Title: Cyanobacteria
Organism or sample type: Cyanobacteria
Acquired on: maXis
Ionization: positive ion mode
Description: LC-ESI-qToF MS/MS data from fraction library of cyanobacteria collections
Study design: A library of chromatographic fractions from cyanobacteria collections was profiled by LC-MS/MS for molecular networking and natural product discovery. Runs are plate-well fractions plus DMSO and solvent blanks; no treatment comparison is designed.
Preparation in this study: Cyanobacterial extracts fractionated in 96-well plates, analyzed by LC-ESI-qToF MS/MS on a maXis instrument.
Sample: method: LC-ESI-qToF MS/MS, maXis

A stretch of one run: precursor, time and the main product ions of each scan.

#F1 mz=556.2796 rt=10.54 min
- Very strong: 124.079	554.407	553.382	553.302	553.455	553.595	304.231	553.887	248.129	137.048

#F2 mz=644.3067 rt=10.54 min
- Very strong: 611.415	641.521	642.481	320.255	418.293	446.324	447.330	642.368	642.574	416.318

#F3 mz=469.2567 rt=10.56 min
- Very strong: 466.534
- Strong: 467.538
- Medium: 467.396	466.319	192.063	426.328	304.158	467.305	203.146	371.457

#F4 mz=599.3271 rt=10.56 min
- Very strong: 373.263
- Strong: 374.262
- Medium: 251.155	185.106	156.079	252.156	199.124	214.154	158.096	171.094

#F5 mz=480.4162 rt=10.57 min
- Very strong: 478.370	478.426	359.285	400.210	267.050	234.227	368.334	478.499	242.286	414.998

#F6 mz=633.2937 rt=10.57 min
- Very strong: 568.433	631.445	630.465	631.532
- Strong: 362.931	630.425	616.468	630.523	532.489	554.420

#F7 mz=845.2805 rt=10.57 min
- Very strong: 843.657	842.563	841.537	843.584	313.280	843.557	704.521	796.648
- Strong: 785.560	190.062

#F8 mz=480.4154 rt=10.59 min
- Very strong: 105.066	228.240	213.858	262.252	353.174	468.743	228.271	423.260	206.933	252.173

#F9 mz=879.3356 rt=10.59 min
- Very strong: 877.591	877.546	861.577	876.534	299.070	876.639
- Strong: 793.511	875.587	524.848	698.459

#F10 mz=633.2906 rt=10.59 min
- Very strong: 630.438	629.499	568.434	631.459	554.420	630.400	630.485	630.518	291.990	630.907

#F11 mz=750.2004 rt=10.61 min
- Very strong: 709.380	711.384
- Strong: 710.386	712.384	746.514
- Medium: 747.504	695.343	748.531	747.573	747.434

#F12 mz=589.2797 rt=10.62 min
- Very strong: 587.432	587.383	553.481	207.160	572.497	511.296	111.039	142.088	333.243	586.413

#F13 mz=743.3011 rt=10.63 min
- Very strong: 741.492
- Weak: 391.212	631.382

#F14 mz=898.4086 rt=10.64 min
- Very strong: 502.336
- Strong: 896.582	503.339
- Medium: 537.306	796.467	880.645	656.443	698.486	859.573	896.655

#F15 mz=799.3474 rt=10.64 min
- Very strong: 797.550
- Strong: 796.526	795.504	797.630
- Medium: 520.292	797.412	796.621	519.292	599.454	424.404

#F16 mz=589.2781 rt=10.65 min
- Very strong: 587.421
- Strong: 463.308	587.549	586.466	411.390	290.252	156.081	586.435	574.515	463.686

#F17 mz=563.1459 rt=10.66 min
- Very strong: 535.301	435.253	535.266	447.217
- Strong: 536.305	507.273	462.238	461.236	534.265	508.288

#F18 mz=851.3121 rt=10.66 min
- Very strong: 847.523	497.306	694.596	595.311	848.518
- Strong: 305.209	545.300	596.304	816.082	377.233

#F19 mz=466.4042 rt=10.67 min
- Very strong: 192.064	463.294	161.134	464.209	349.035	287.093
- Strong: 396.231	215.114	403.753	159.122

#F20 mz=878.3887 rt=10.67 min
- Very strong: 537.307	875.619	200.949	741.492	876.540	876.610	876.360	249.017	401.297	831.520

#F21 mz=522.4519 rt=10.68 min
- Very strong: 270.231
- Strong: 142.893	520.414	308.174	520.325	262.073	424.184	520.270	300.203	224.050

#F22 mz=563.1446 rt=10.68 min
- Very strong: 535.104	447.075	535.134	536.096
- Strong: 462.101	433.068	362.817	448.082	435.121	561.118

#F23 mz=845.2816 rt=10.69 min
- Very strong: 543.120
- Strong: 843.292	843.342
- Medium: 841.376	750.252	841.294	423.109	243.004	359.148	842.390

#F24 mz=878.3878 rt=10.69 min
- Very strong: 861.302	793.259	623.145	876.278	794.268
- Strong: 862.300	341.102	875.223	876.229	500.158

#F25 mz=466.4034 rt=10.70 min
- Very strong: 464.224
- Strong: 242.214	463.091	434.159	464.140	209.245	167.130	303.040	463.228	449.339

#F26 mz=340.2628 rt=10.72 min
- Very strong: 338.239	265.210
- Strong: 241.162	338.114	207.141	275.162	264.009

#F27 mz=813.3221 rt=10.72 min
- Very strong: 811.030	811.278	810.285	809.312
- Strong: 809.273	811.375	809.032	742.258	741.266	743.259

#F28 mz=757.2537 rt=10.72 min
- Very strong: 712.160	754.209	313.173	755.304	370.119	753.297	755.366	496.656	713.165
- Strong: 753.240

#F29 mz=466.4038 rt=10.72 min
- Very strong: 464.219	242.208	463.275
- Strong: 463.166	137.019	426.117	425.103	206.060	138.959	109.016

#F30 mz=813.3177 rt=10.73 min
- Very strong: 811.536	497.310
- Strong: 810.545	811.288	809.529	743.503	741.483	681.413	188.106
- Medium: 792.602

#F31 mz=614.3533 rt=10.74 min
- Very strong: 611.421	612.422	611.923
- Strong: 373.261	200.146	492.423	313.283	612.495
- Medium: 278.136	493.428

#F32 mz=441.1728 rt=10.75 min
- Very strong: 439.503	438.505
- Medium: 439.350	226.957	323.247	402.225	423.311	355.146	215.168	144.081

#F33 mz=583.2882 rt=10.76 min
- Very strong: 580.445	581.425	581.507	567.513
- Strong: 121.105	356.253	177.114	580.665	153.151	529.607

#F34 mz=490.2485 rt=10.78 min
- Very strong: 242.288	487.369	284.799	123.040	175.152	486.041	207.098	488.351	330.243	432.255

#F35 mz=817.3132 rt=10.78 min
- Very strong: 815.547
- Strong: 814.544	813.553	813.519	497.308	561.313
- Medium: 815.050	815.451	751.498	243.078

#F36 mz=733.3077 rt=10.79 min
- Very strong: 731.589	355.193	729.535	494.575
- Strong: 407.377	377.301	731.784	730.597	730.843	730.555

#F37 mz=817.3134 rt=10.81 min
- Very strong: 815.546	814.544
- Strong: 497.309	813.555	815.052
- Medium: 498.318	815.707	559.278	815.427	813.681

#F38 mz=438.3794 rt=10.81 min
- Very strong: 435.339	436.343	430.243	436.233
- Strong: 147.116	215.258	304.844	355.098	373.326	419.350

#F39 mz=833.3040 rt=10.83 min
- Very strong: 665.394	831.541	569.330	624.381	315.106	625.365	830.546	369.154
- Strong: 666.381	705.420

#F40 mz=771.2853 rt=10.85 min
- Very strong: 769.526
- Strong: 491.259	521.301	768.579	767.493	145.050	768.457	769.440	483.355	348.274

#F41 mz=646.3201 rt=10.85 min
- Very strong: 568.434	582.443
- Strong: 644.457	569.433	642.456	488.342	322.262	164.114
- Medium: 449.339	644.399

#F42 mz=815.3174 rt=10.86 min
- Very strong: 813.541
- Strong: 812.561	226.948	811.542	497.306	682.416	811.634
- Medium: 681.415	812.639	813.704

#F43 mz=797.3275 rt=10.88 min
- Very strong: 795.531
- Strong: 794.600	794.528
- Medium: 667.399	681.425	201.096	667.467	793.522	416.943	672.448

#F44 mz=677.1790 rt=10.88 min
- Very strong: 610.500	611.502	674.448	674.534	640.948	603.330	605.348	674.634	531.301	675.474

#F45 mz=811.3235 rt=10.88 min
- Very strong: 681.416	809.533
- Strong: 809.624	226.951	682.436	808.573	807.537	443.191	423.275	679.394

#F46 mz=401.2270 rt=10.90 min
- Very strong: 399.305	239.242	399.215	147.078	210.118

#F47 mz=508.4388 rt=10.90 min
- Very strong: 236.236	142.938	256.300	494.457	506.489
- Strong: 506.363	270.319	463.331	485.741	445.309

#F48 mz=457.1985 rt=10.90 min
- Very strong: 455.298	303.111	412.311	165.092	141.167	454.473	355.276	193.006	359.263	455.334

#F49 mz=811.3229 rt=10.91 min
- Very strong: 809.540
- Strong: 681.414	497.306	809.620	226.944	807.568	498.302	710.511
- Medium: 809.756	709.456

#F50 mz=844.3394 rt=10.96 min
- Very strong: 842.311	841.424	842.268	841.293	840.268
- Strong: 840.361	841.190	571.267	660.326	842.381

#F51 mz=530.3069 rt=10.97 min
- Very strong: 528.438
- Medium: 509.474	528.564	494.429	231.210	226.955	260.241	528.362	243.213	271.164

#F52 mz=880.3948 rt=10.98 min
- Very strong: 811.557	878.689	878.554	878.614	812.549	876.602	863.565	468.285
- Strong: 697.447	877.541

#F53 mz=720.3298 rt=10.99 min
- Very strong: 718.816	703.522	717.476
- Strong: 582.450	718.555	173.088	532.478	705.503	613.477	583.460

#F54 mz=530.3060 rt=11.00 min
- Very strong: 528.439
- Medium: 226.953	528.549	527.410	109.102	255.086	516.392	260.238	528.363	512.439

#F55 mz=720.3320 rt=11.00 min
- Very strong: 716.803	717.509	718.539	718.484	289.176	718.815	716.540	717.560	273.220
- Strong: 362.959

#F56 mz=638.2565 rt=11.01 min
- Very strong: 570.448	571.445
- Strong: 592.421
- Medium: 594.450	634.463	173.154	572.454	205.090	636.460	568.439

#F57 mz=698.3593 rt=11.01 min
- Very strong: 262.253
- Strong: 680.545	518.489	695.492
- Medium: 681.557	280.262	263.258	250.255	633.491	519.494

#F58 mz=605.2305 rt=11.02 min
- Very strong: 603.407	603.459	225.077	207.065	603.528
- Strong: 179.070	602.457	590.482	517.298	321.130

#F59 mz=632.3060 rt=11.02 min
- Very strong: 630.524	630.463	226.950	487.338	629.304	461.285	467.356	208.142
- Strong: 243.175	148.130

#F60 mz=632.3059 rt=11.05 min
- Very strong: 430.918	362.923	630.479	630.517	226.954	629.297	629.483	404.316	629.353	629.427

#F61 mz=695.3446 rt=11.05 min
- Very strong: 680.549	692.570	637.501	691.468	693.491	638.499
- Strong: 518.488	693.431	692.481	692.778

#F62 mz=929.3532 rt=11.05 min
- Very strong: 494.567	927.631	497.299	215.962	495.567	926.626	927.722	826.505	171.086
- Strong: 925.612

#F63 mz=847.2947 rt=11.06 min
- Very strong: 844.579	845.087	845.584
- Strong: 843.571
- Medium: 844.071	567.282	535.284	844.493	799.556	799.635

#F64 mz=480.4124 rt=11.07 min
- Very strong: 464.441	441.300	256.260	465.448
- Strong: 477.410	236.238	477.365	208.150	226.253	478.525

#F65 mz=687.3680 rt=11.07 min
- Very strong: 685.436	684.978	684.477	684.547
- Strong: 683.545	389.311	445.339	669.551	685.552	683.456

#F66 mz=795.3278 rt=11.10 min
- Very strong: 793.542	313.281	792.499
- Strong: 792.560	517.280	791.567	494.572	792.516	778.525	226.954

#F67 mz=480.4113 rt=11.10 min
- Very strong: 464.444	236.237	465.452
- Strong: 242.289	264.268	256.263	446.424	477.326	445.336	149.024

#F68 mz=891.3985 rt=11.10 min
- Very strong: 888.564	551.393	887.586	889.536	889.593	438.506	887.623	721.530	494.556	456.313

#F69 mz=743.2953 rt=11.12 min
- Very strong: 741.492
- Medium: 740.571	739.515	321.178	603.346	632.396	542.518	433.254	739.570	740.482

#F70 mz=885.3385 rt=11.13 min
- Very strong: 883.582	813.554	882.572	455.312	883.622	226.961	259.075
- Strong: 882.497	883.340	881.567

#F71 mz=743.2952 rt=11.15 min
- Very strong: 741.488
- Medium: 631.381	740.592	739.542	741.589	740.545	327.236	739.480	740.459	533.303

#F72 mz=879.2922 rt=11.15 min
- Very strong: 811.549	812.551	833.531
- Strong: 877.557	834.536	497.305	569.326	373.110	537.298	793.543

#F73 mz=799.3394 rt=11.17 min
- Very strong: 797.550
- Strong: 795.538
- Medium: 796.545	519.290	796.388	505.318	795.351	796.209	338.295	181.160

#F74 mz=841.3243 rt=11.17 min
- Very strong: 681.416	837.562
- Strong: 795.549	497.303	838.573	839.564	793.537	708.450	794.539	838.502

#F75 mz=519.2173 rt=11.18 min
- Very strong: 517.367	407.232	270.314	94.064
- Strong: 492.857	294.311	517.228	423.324	414.396	473.432

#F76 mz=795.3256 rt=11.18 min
- Very strong: 793.537
- Strong: 791.572	792.458	793.639	149.131	516.292	791.509	428.321	727.887	190.123

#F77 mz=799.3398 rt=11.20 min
- Very strong: 796.547	797.552
- Strong: 795.545	226.952
- Medium: 543.293	778.561	781.543	365.147	215.145	268.139

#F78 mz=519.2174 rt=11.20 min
- Very strong: 517.369	270.319	271.327	516.370
- Strong: 463.240	298.343	385.346	174.082	477.302	407.240

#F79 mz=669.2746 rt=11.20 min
- Very strong: 391.210	667.492	283.259	666.537	472.372
- Strong: 666.407	430.916	667.307	603.487	471.768

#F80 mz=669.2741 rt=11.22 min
- Very strong: 391.212	667.497
- Strong: 602.475	666.988	666.480	392.224
- Medium: 666.618	666.538	621.894	643.800

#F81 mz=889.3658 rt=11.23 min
- Very strong: 887.528	887.619	887.479	226.949	455.308	886.564	494.562	885.662	227.192	313.269

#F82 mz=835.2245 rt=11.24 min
- Very strong: 833.542	817.454	743.419	832.510	833.639	771.420	831.568	744.420	832.531
- Strong: 818.458

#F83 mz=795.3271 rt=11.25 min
- Very strong: 793.544	497.307	539.320	540.315	498.311
- Strong: 467.366	792.513	792.580	203.062	188.135

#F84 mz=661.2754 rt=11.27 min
- Very strong: 659.489	349.195	658.357	214.152	115.111	658.548
- Strong: 265.136	249.204	659.550	233.173

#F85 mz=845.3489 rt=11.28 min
- Very strong: 842.570	843.499	841.579	842.647	843.583	843.652
- Strong: 843.564	841.516	841.667	229.152

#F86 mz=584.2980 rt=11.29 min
- Very strong: 582.403	581.472
- Strong: 580.476	582.452	581.426	581.373	582.617	223.080	357.299	497.543

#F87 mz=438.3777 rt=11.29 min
- Very strong: 405.397	435.335	162.064	436.187	245.118	396.305	243.290	60.910	314.764

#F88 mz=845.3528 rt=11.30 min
- Very strong: 843.570	841.632	842.557	843.691
- Strong: 842.679	841.578	535.271	572.305	411.243	305.251

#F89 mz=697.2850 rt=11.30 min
- Very strong: 158.961	279.213	695.453	588.430	694.553	640.467	695.582	208.070	417.380	462.306

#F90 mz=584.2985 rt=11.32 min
- Very strong: 582.407	581.475
- Strong: 581.399	582.546	582.640	325.136	581.630	580.643	236.136	458.352

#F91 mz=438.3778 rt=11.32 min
- Very strong: 242.282	327.901	243.299	150.134	214.250	180.141	386.193	119.088	236.989	411.671

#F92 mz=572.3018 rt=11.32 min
- Very strong: 569.435	570.442
- Strong: 570.508	570.048	383.269	424.685	569.311	173.059	228.098	289.142

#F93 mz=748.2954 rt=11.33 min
- Very strong: 744.508	745.513
- Medium: 746.518
- Weak: 709.379	746.613

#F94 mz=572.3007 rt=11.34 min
- Very strong: 570.449	569.444	569.326	517.170	570.322	292.121	500.815	569.573	310.303	107.089

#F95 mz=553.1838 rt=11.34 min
- Very strong: 497.279
- Strong: 498.280	550.478
- Medium: 532.472	533.474	514.464	551.356	550.626	551.483	260.233

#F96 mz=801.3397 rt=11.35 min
- Very strong: 799.563
- Strong: 797.562	798.560	799.491
- Medium: 135.120	226.949	529.324	175.118	700.562	798.470

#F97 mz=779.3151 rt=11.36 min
- Very strong: 777.470	776.639	776.510	777.553	350.255	775.550	494.570	762.535	775.500	495.577

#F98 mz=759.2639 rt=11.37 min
- Very strong: 756.575	756.463	756.623	757.591	757.045	757.482	757.432	756.534	757.551	313.294

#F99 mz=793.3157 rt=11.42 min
- Very strong: 497.308	537.301	538.302	790.615	226.950	791.491	790.526	367.202	789.540	791.604

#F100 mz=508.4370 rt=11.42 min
- Very strong: 506.451	490.457	506.563	493.441	458.710	202.176	482.285	294.278	445.446	488.331
